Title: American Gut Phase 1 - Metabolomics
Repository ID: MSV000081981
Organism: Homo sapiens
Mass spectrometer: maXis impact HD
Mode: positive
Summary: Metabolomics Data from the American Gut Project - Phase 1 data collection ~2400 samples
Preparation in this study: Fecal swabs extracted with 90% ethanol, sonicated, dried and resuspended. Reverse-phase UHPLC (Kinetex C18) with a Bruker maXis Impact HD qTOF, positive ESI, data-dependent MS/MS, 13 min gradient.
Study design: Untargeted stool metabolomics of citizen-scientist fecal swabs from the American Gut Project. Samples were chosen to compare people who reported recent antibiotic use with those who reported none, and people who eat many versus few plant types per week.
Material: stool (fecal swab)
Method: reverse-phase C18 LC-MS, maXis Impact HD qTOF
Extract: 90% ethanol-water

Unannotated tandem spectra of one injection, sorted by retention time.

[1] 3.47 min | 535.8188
strong (>30%): 133.0864 527.3082 535.8162 89.0609 177.1123 527.8064 144.0784
medium (5-30%): 221.1375 188.1036 166.0908

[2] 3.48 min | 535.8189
strong (>30%): 89.0597 527.3070 133.0854
medium (5-30%): 527.8036 166.0906 177.1100 144.0753 221.1402 232.1310 199.1243

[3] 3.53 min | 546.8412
strong (>30%): 133.0859 89.0603 177.1114
medium (5-30%): 545.2918 103.0404 221.1376 188.1030 199.1227 210.1207 144.0788

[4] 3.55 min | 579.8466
strong (>30%): 579.8461 571.3325 89.0594 133.0867 571.8381
medium (5-30%): 569.3527 254.1446 177.1124 568.8557 577.3757

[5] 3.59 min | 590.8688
strong (>30%): 89.0602 133.0875 589.3143 177.1116
medium (5-30%): 221.1401 166.0897 232.1279 254.1439 590.8701 188.1045

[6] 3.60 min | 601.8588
strong (>30%): 133.0867 601.8552 89.0599 177.1127
medium (5-30%): 593.3469 199.1270 591.3693 124.0810 221.1391 593.8551

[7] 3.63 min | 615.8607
strong (>30%): 133.0868 89.0602 221.1378 177.1118 166.0903
medium (5-30%): 265.1646 254.1437 232.1302 615.8644 287.9489

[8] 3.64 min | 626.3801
strong (>30%): 623.0316 133.0851 89.0603
medium (5-30%): 177.1112 624.0334 221.1384 623.8707 199.1256 624.3734 243.1509

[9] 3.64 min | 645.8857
strong (>30%): 645.8854 133.0864 177.1120
medium (5-30%): 89.0603 643.4052 643.9045 635.3995 637.3706 637.8756 210.1135

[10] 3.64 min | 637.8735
strong (>30%): 133.0853 89.0607 221.1387 177.1121
medium (5-30%): 232.1281 188.1049 634.8972 635.4064 210.1161 265.1638

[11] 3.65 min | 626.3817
strong (>30%): 623.0291 133.0855 624.0306
medium (5-30%): 89.0604 177.1117 221.1400 199.1282 243.1519 541.0078 622.0319

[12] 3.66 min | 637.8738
strong (>30%): 133.0853 89.0607 177.1127
medium (5-30%): 221.1424 634.8922 87.0438 243.1456 276.1581 188.1018 232.1312

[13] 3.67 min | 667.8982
strong (>30%): 667.9019 133.0860
medium (5-30%): 659.3854 656.9086 665.4237 177.1103 89.0614 166.0924 657.4121 659.8948

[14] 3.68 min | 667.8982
strong (>30%): 667.9009 133.0863 177.1101 89.0611
medium (5-30%): 665.4020 659.3912 175.0939 243.1489 124.0808 657.4167

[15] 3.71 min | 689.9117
strong (>30%): 689.9144 89.0597 687.4336
medium (5-30%): 177.1121 133.0869 687.9388 678.9231 155.1013 199.1271 221.1411

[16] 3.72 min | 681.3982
strong (>30%): 133.0845 89.0607 177.1117 678.9118
medium (5-30%): 188.1061 254.1453 144.0754 199.1289 243.1248 679.4280

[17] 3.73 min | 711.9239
strong (>30%): 711.9211 133.0853 89.0602 709.4498
medium (5-30%): 177.1106 703.4248 700.9283 701.4261 709.9293 265.1661

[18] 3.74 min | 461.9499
strong (>30%): 133.0866 177.1146 89.0603 102.0677
medium (5-30%): 155.0990 124.0776 221.1343 80.0562 146.0936 166.0895

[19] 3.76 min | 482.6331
strong (>30%): 133.0867 89.0600 177.1126 124.0815 80.0546 146.0940 199.1260 215.1295
medium (5-30%): 102.0679 188.1009

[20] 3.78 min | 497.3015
strong (>30%): 215.1279 133.0851 89.0598
medium (5-30%): 177.1116 479.2860 216.1302 102.0674 155.0993 497.2975 146.0950

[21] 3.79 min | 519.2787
strong (>30%): 519.2766
medium (5-30%): 89.0600 133.0867 166.0897 177.1103 210.1164 221.1394
weak (<5%): 188.1046 155.0989 87.0449

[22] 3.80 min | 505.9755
strong (>30%): 89.0598 133.0854 177.1119 102.0693
medium (5-30%): 243.1516 124.0805 221.1368 87.0432 155.1006 134.0902

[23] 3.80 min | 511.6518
strong (>30%): 133.0863 215.1261 89.0609 177.1120 124.0816 221.1388 199.1307
medium (5-30%): 102.0696 87.0448 243.1547

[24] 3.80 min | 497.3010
strong (>30%): 215.1277 133.0848 89.0595
medium (5-30%): 479.2734 303.1998 177.1114 155.0982 205.0273 434.1313 188.1031

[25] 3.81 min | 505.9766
strong (>30%): 133.0856 89.0604 177.1137 155.0997 102.0678
medium (5-30%): 80.0552 199.1283 87.0447 124.0773 142.0930

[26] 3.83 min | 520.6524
strong (>30%): 133.0873 89.0605 177.1129 102.0676 221.1409 155.1009 124.0818 199.1234
medium (5-30%): 80.0544 146.0945

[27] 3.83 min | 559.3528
strong (>30%): 215.1286
medium (5-30%): 541.3199 216.1308 259.1544 559.3511 523.3115 303.1793 133.0869 542.3224 557.3045

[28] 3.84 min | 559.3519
strong (>30%): 215.1276
medium (5-30%): 557.3120 557.6461 259.1557 541.3186 523.3113 89.0607 559.3472 216.1301 303.1765

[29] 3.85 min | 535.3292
strong (>30%): 133.0877 177.1120 89.0594 155.0978
medium (5-30%): 80.0548 102.0684 533.2572 265.1637 124.0812 131.0686

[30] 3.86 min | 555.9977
strong (>30%): 133.0854 215.1266 89.0610 177.1120 210.1171 221.1371
medium (5-30%): 124.0810 259.1536 523.3090 102.0684

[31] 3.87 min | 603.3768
strong (>30%): 215.1277
medium (5-30%): 603.3759 585.3464 216.1329 567.3358 259.1549 89.0598 303.1797 133.0849 347.2052

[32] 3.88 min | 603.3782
strong (>30%): 215.1285
medium (5-30%): 603.3779 259.1556 585.3481 216.1314 303.1837 567.3360 197.1177 89.0588 133.0847

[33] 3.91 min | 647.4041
strong (>30%): 215.1281
medium (5-30%): 647.4006 629.3737 303.1814 259.1552 611.3655 216.1319 89.0600 133.0875 197.1205

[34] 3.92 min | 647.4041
strong (>30%): 215.1284
medium (5-30%): 647.4033 259.1536 89.0593 629.3806 303.1833 611.3708 197.1165 216.1304 133.0875

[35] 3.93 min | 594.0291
strong (>30%): 133.0854 177.1128 89.0604 155.0997
medium (5-30%): 102.0688 243.1538 124.0808 221.1367 591.3385 265.1632

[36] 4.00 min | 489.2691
strong (>30%): 489.2659 133.0878
medium (5-30%): 89.0583 177.1086 124.0825 471.2227 219.1570 369.1854 327.0943 133.0636

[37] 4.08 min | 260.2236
strong (>30%): 260.2217
medium (5-30%): 214.2169 88.0774 201.1538 236.9416 242.2144
weak (<5%): 120.0618 123.1156 231.0338 163.1456

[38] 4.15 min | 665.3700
strong (>30%): 665.3737
weak (<5%): 177.1057 464.2508 493.4949 199.1241 622.0275 133.0899 472.2361 88.0467 209.0947

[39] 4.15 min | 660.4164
strong (>30%): 229.1421 660.4100
medium (5-30%): 626.3747 133.0817 89.0593 221.1396 139.1157 149.1339 230.1512 643.3824

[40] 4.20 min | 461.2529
strong (>30%): 461.2507 407.2255 425.2331
medium (5-30%): 389.2099 443.2447 408.2288 390.2084 429.1155 277.1662 249.1313

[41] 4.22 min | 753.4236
strong (>30%): 753.4300
medium (5-30%): 163.1202 289.0941 124.0787 751.3765 532.1677 745.7141 367.2006 554.7769 705.0081

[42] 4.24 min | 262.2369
strong (>30%): 262.2352
medium (5-30%): 214.2167 191.0701 257.0631 229.1830 85.0636 139.0220 129.0695 240.1025
weak (<5%): 191.9774

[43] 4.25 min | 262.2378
strong (>30%): 262.2398 214.2140
medium (5-30%): 88.0746 244.2137 81.0698 215.2170 156.0833
weak (<5%): 214.1111 250.9644 217.9349

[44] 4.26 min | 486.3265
strong (>30%): 143.1069 469.3026
medium (5-30%): 486.3217 144.1058 470.3006 187.1310 479.7826 221.1161 100.0819 221.1368

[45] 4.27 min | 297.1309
strong (>30%): 297.1338
medium (5-30%): 295.1517 237.1095 142.0736 95.0872 81.0744 257.2440 117.0707 166.9039 167.9981

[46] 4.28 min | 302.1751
strong (>30%): 302.1772
medium (5-30%): 123.0443 300.1639 164.1080 169.0625 151.0823 184.8348 141.0677 84.0821 149.0588

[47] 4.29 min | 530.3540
strong (>30%): 143.1069 530.3581
medium (5-30%): 513.3299 144.1055 514.3318 133.0843 166.0902 89.0591 527.2628
weak (<5%): 515.3734

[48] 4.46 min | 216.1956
strong (>30%): 174.1863 216.1982
medium (5-30%): 156.1719 198.1844 174.1297 175.1962 197.1268 87.0356 173.9171
weak (<5%): 199.0474

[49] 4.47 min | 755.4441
strong (>30%): 755.4404
medium (5-30%): 80.0370 393.2301 139.0744 331.2199 427.8861 133.0871 303.1537 402.2361 144.1067

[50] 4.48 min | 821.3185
strong (>30%): 821.3228
medium (5-30%): 817.3666 783.4818 728.0620 305.0368 670.6752 713.8975 242.2010 129.0648 213.1422

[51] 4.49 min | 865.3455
strong (>30%): 865.3472
medium (5-30%): 863.4207 386.0917 862.4017 803.4072 459.2934 861.4012 809.2112 466.8868 532.2577

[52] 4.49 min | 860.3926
strong (>30%): 429.1208 385.0912 194.0529 193.0472 134.0924 237.1592 633.1891
medium (5-30%): 95.0863 622.3278 473.1432

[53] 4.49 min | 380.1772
strong (>30%): 380.1751 319.1520 320.1575 169.1200 358.1252 203.1044 259.1289 224.9238 291.2104 252.9361

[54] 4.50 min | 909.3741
strong (>30%): 909.3782
medium (5-30%): 430.1143 905.4235 386.1005 307.1177 555.9282 641.2232 171.1035 176.1149 907.6459

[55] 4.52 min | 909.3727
strong (>30%): 909.3730
medium (5-30%): 907.3160 236.1552 206.1276 237.0762 363.1795 878.1779 89.0616 729.5551 367.1937

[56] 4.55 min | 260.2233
strong (>30%): 198.1858
medium (5-30%): 260.2231 199.1886 163.0814 206.2418 218.1880 219.2213 229.0374 218.2137 99.9903

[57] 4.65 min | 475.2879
strong (>30%): 475.2848
medium (5-30%): 219.1385 89.0591 178.1118 429.2740 329.2017 181.1376 141.0937 304.1070 457.1864

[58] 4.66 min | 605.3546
strong (>30%): 146.0960 124.0818 89.0605 329.2027 299.1218 330.8765 199.1514 203.1039 227.1876 171.1366

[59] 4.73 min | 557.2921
strong (>30%): 557.2904
medium (5-30%): 380.1740 353.1263 245.2346 117.0907 483.2617 123.1187 251.1327 541.4066 173.1322

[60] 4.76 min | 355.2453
strong (>30%): 355.2428
medium (5-30%): 353.2246
weak (<5%): 141.0732 90.0555 336.2770 88.0819 149.1168 107.0899 167.1057 215.1290
